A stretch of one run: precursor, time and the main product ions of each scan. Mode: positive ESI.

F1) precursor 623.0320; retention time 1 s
{"mz": [269.9233,287.9362,289.9312,290.9144,331.9438,351.9511,373.9568,393.9634,413.9707,415.9658,455.9825,457.9782,475.9882,477.9855,540.0040,541.0064,558.0151,623.0317], "intensity": [5,5,9,5,14,11,5,24,17,15,22,7,25,40,100,11,33,93]}

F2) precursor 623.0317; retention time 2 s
{"mz": [125.9660,269.9239,289.9305,331.9436,351.9515,353.9468,373.9550,393.9633,413.9705,415.9664,455.9827,457.9787,475.9894,477.9848,540.0040,541.0055,558.0145,623.0319], "intensity": [5,7,7,15,10,5,5,27,16,15,21,8,23,38,100,11,33,98]}

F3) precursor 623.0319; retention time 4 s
{"mz": [269.9230,289.9310,290.9151,331.9438,351.9508,353.9458,373.9571,393.9634,413.9711,415.9667,455.9829,457.9786,475.9893,477.9855,540.0038,541.0073,558.0146,623.0321], "intensity": [5,7,5,14,11,5,5,26,16,14,21,7,26,41,100,11,32,97]}

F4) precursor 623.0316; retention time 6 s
{"mz": [269.9220,289.9311,290.9151,329.9481,331.9438,351.9512,353.9467,393.9632,413.9707,415.9655,455.9821,457.9779,475.9895,477.9852,540.0040,541.0063,558.0145,623.0316], "intensity": [5,8,6,5,16,10,5,27,15,15,19,7,24,40,98,11,34,100]}

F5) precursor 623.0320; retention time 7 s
{"mz": [125.9660,287.9354,289.9314,290.9164,331.9440,351.9512,373.9567,393.9635,413.9703,415.9666,455.9826,457.9790,475.9898,477.9853,540.0043,541.0064,558.0146,623.0317], "intensity": [5,6,8,6,15,10,6,26,17,15,24,7,24,40,100,12,35,98]}

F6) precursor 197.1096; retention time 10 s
{"mz": [70.0317,70.9256,72.9046,88.9374,98.0317,98.9463,111.9572,114.9212,116.9582,124.0856,132.9334,134.9719,142.9305,150.9456,154.0526,155.9508,169.1128,197.1111], "intensity": [14,15,38,8,18,100,16,9,16,21,53,17,26,49,59,17,18,10]}

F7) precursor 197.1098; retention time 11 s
{"mz": [70.0314,70.9248,72.9036,90.9183,98.9463,114.9193,116.9591,124.0857,124.9933,132.9340,134.9721,142.9303,150.9451,153.0411,154.0514,155.9510,169.1143,197.1100], "intensity": [25,14,42,16,91,25,33,22,19,100,24,29,76,14,67,20,17,17]}

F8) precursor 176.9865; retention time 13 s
{"mz": [82.9660,84.9823,96.9845,98.9466,100.9802,101.9808,102.9780,102.9951,110.9762,114.9966,118.9926,120.9895,121.0058,133.0093,134.0105,137.0048,151.0228,175.0247], "intensity": [26,25,13,15,71,20,17,26,13,37,100,21,14,46,15,41,17,15]}

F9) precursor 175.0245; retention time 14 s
{"mz": [72.9040,82.9664,84.9823,96.9848,98.9462,100.9798,102.9775,102.9954,110.9766,114.9966,118.9924,119.9936,132.9342,133.0099,137.0051,150.9458,151.0225,175.0239], "intensity": [19,21,28,13,25,88,16,32,25,35,100,19,33,49,47,15,13,13]}

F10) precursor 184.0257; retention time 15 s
{"mz": [82.9666,83.9676,90.8727,100.9796,101.9810,102.9774,110.9769,111.9778,118.9924,119.9938,120.9902,123.9981,137.0049,138.0058,139.0035,142.0114,143.0121,160.0225], "intensity": [19,3,6,82,11,7,18,4,100,14,9,5,39,7,4,8,2,2]}

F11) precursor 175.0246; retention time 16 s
{"mz": [72.9048,82.9659,84.9822,90.8732,92.8705,98.9467,100.9796,102.9954,110.9756,114.9968,118.9924,121.0074,132.9327,133.0101,134.0113,137.0051,150.9452,151.0223], "intensity": [20,27,25,40,22,30,88,28,29,38,100,20,35,51,15,41,22,17]}

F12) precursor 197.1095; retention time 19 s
{"mz": [70.0324,70.9246,72.9038,90.9166,98.9466,111.9571,114.9217,116.9578,124.0869,124.9937,132.9335,136.9967,142.9290,150.9461,154.0511,155.9505,168.9592,173.9643], "intensity": [15,28,26,10,47,21,11,11,13,11,100,9,36,85,26,17,10,8]}

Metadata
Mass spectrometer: impact HD
Preparation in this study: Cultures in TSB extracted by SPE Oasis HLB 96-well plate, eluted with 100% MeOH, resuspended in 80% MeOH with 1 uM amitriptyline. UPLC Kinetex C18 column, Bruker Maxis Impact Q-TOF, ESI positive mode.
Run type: pooled QC
Data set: Human Skin Microbiome Isolates
